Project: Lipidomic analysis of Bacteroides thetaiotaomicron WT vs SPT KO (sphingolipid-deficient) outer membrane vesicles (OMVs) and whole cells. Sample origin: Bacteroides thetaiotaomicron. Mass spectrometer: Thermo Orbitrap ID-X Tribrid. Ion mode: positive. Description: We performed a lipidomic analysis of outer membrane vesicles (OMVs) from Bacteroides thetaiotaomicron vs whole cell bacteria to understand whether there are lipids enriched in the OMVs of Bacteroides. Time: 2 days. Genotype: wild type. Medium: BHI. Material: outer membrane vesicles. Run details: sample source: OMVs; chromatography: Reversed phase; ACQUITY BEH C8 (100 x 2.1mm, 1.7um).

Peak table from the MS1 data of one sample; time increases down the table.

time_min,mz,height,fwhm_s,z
8.18,366.254,9.3e4,4,-
8.18,903.448,8.8e4,5,1
8.18,965.418,7.2e4,4,3
8.18,395.231,7.0e4,3,-
8.18,979.433,6.7e4,5,-
8.18,385.228,6.3e4,4,-
8.18,449.375,6.2e4,3,-
8.18,266.173,5.8e4,2,-
8.18,647.497,5.2e4,3,-
8.18,917.463,5.1e4,4,-
8.18,467.218,5.1e4,4,-
8.19,1059.878,2.0e5,5,1
8.19,681.578,1.1e5,4,1
8.19,642.990,6.2e4,4,2
8.19,1044.934,5.0e4,6,-
8.19,576.460,4.1e5,5,1
8.19,676.491,2.4e5,4,1
8.19,896.631,1.7e5,3,1
8.19,559.433,6.6e4,6,-
8.19,312.253,5.5e4,2,-
8.20,625.515,1.7e5,3,1
8.20,592.425,1.3e5,4,1
8.20,660.413,7.5e4,4,-
8.21,719.979,1.1e5,6,-
8.21,723.433,9.5e4,2,2
8.22,523.472,3.8e5,4,1
8.22,1090.956,3.8e5,5,1
8.22,1327.975,1.9e5,2,1
8.22,832.397,1.8e5,4,1
8.22,784.442,1.6e5,3,1
8.22,607.578,1.3e5,3,1
8.22,846.412,1.1e5,3,1
8.22,1033.862,9.9e4,4,1
8.22,705.447,9.4e4,3,2
8.22,852.429,8.4e4,3,1
8.22,806.397,8.1e4,3,1
8.22,765.434,7.8e4,3,1
8.22,874.385,7.4e4,4,1
8.22,787.416,7.2e4,3,-
8.22,370.696,6.8e4,3,-
8.22,712.943,6.7e4,2,-
8.22,1043.929,6.4e4,8,-
8.22,900.384,6.0e4,3,-
8.22,914.399,5.9e4,3,1
8.22,936.356,5.7e4,3,-
8.23,762.460,1.9e5,3,1
8.23,683.465,1.6e5,2,2
8.23,677.508,1.6e5,3,1
8.23,838.413,1.5e5,3,1
8.23,693.473,1.2e5,3,1
8.23,694.456,6.5e4,2,2
8.23,672.552,1.4e5,3,1
8.23,637.515,7.1e4,6,1
8.23,776.443,6.6e4,4,1
8.23,1148.050,5.9e4,3,1
8.24,571.505,7.2e4,4,-
8.24,761.461,5.8e4,6,-
8.24,1116.972,5.8e4,3,1
8.27,576.499,1.6e5,3,1
8.27,626.216,1.3e5,3,1
8.28,285.242,2.9e5,5,1
8.28,597.404,1.4e5,5,1
8.28,1093.899,1.3e5,3,1
8.28,668.619,1.0e5,3,1
8.29,611.420,8.4e4,5,1
8.29,665.392,8.4e4,5,1
8.29,638.609,6.0e4,3,1
8.29,544.494,5.1e4,3,-
8.29,625.515,1.8e5,3,1
8.29,520.436,1.1e5,3,1
8.29,967.758,7.4e4,7,1
8.29,603.421,5.9e4,5,1
8.30,628.599,2.1e5,3,1
8.30,784.457,5.3e4,3,-
8.30,1140.085,5.3e4,2,1
8.30,654.498,3.1e5,3,1
8.30,668.514,1.7e5,3,1
8.30,722.486,1.5e5,3,1
8.30,736.502,1.1e5,3,1
8.30,790.473,8.2e4,3,1
8.30,1024.852,5.6e4,3,1
8.30,840.460,5.5e4,4,1
8.30,758.457,5.2e4,3,-
8.31,680.546,4.0e5,4,1
8.31,608.502,2.8e5,4,1
8.31,660.515,9.6e4,3,1
8.31,798.472,7.2e4,3,-
8.31,826.444,6.9e4,3,-
8.31,804.489,5.7e4,4,1
8.32,313.274,3.1e5,3,1
8.32,257.211,1.4e5,4,-
8.32,580.494,7.3e4,3,-
8.33,703.575,1.0e5,3,1
8.34,475.415,9.4e4,4,1
8.34,492.441,1.7e5,4,1
8.34,419.352,5.2e4,3,-
8.35,702.507,5.7e4,4,1
8.37,745.517,2.1e5,4,1
8.37,813.505,2.1e5,3,1
8.37,751.534,1.3e5,3,1
8.37,791.523,1.3e5,4,1
8.37,607.491,1.1e5,5,-
8.37,875.475,8.7e4,4,1
8.37,805.538,6.7e4,2,-
8.37,827.520,6.5e4,3,1
8.38,881.492,6.5e4,3,1
8.38,889.491,5.3e4,3,1
8.38,535.520,8.8e4,8,-
8.39,915.602,3.7e5,3,1
8.39,910.647,1.5e5,3,1
8.40,590.476,3.5e5,3,1
8.40,590.512,2.2e5,5,1
8.40,606.441,1.9e5,4,1
8.40,674.428,9.9e4,3,1
8.40,639.531,7.1e4,3,1
8.40,612.458,6.3e4,3,1
8.41,859.606,9.2e4,12,-
8.41,450.873,7.0e4,11,-
8.41,456.864,5.1e4,11,-
8.42,456.317,8.0e4,13,-
8.42,443.304,1.3e5,13,-
8.42,505.423,1.3e5,4,1
8.43,452.870,1.5e5,10,-
8.44,546.505,2.3e5,3,1
8.44,581.573,7.3e4,4,1
8.45,454.867,1.1e5,13,-
8.46,573.449,1.6e5,4,1
8.46,521.457,1.5e5,7,1
8.46,712.489,5.3e4,3,-
8.46,560.502,1.5e5,2,1
8.46,576.533,6.7e4,4,-
8.47,762.460,2.6e5,3,1
8.47,722.471,2.4e5,3,1
8.47,537.488,2.0e5,3,1
8.47,846.412,1.3e5,3,1
8.47,776.476,1.1e5,4,1
8.47,860.428,8.5e4,2,1
8.47,801.432,6.4e4,3,-
8.47,790.459,6.0e4,3,-
8.47,377.704,5.9e4,3,-
8.47,716.454,4.0e5,3,1
8.47,784.442,3.4e5,3,1
8.47,852.429,1.6e5,2,1
8.47,798.457,1.1e5,3,1
8.47,820.413,9.6e4,2,1
8.47,888.400,8.0e4,3,1
8.47,1356.007,7.4e4,2,1
8.47,779.450,7.4e4,2,-
8.47,719.463,6.2e4,2,-
8.47,752.604,5.8e4,4,1
8.47,697.481,5.4e4,3,-
8.47,737.449,5.4e4,1,2
8.47,928.415,5.2e4,2,1
8.48,866.445,6.1e4,3,-
8.49,1190.098,2.6e5,2,1
8.49,556.494,2.0e5,10,1
8.49,622.517,1.4e5,3,1
8.49,1118.987,7.7e4,4,1
8.49,1061.894,6.8e4,5,1
8.49,1145.004,6.5e4,2,1
8.49,642.615,6.3e4,2,-
8.49,1024.852,2.6e5,3,1
8.50,1087.909,1.4e5,3,1
8.50,668.514,9.9e4,3,1
8.50,981.773,5.8e4,3,1
8.50,682.530,5.8e4,2,-
8.52,535.355,1.3e5,2,1
8.53,513.373,1.4e5,3,1
8.53,1000.803,8.8e4,4,-
8.53,490.426,3.0e5,3,1
8.54,605.316,1.5e5,2,1
8.54,327.289,8.4e4,5,-
8.55,1070.954,1.2e5,3,1
8.55,669.542,1.0e5,2,1
8.55,617.437,1.0e5,4,1
8.55,693.423,9.4e4,4,-
8.55,275.164,5.8e4,10,-
8.55,797.382,5.5e4,3,1
8.55,611.420,2.4e5,4,1
8.55,625.435,1.4e5,4,1
8.55,679.407,1.2e5,5,1
8.55,585.520,9.6e4,3,1
8.56,999.799,1.0e5,4,-
8.56,535.310,5.5e4,3,-
8.56,806.570,5.4e4,3,-
8.57,489.313,1.3e5,7,1
8.59,758.570,1.1e5,3,1
8.59,641.535,6.0e4,4,1
8.59,604.528,5.8e4,3,-
8.60,716.523,1.3e5,3,1
8.61,454.372,7.6e4,8,-
8.61,572.826,5.6e4,13,-
8.62,546.450,6.8e4,2,1
8.62,639.567,5.9e4,10,1
8.63,665.583,1.4e5,3,1
8.63,489.394,5.2e4,2,-
8.64,586.439,1.7e5,2,1
8.64,576.343,1.5e5,9,-
8.65,587.465,2.8e5,4,1
8.65,582.510,1.5e5,7,1
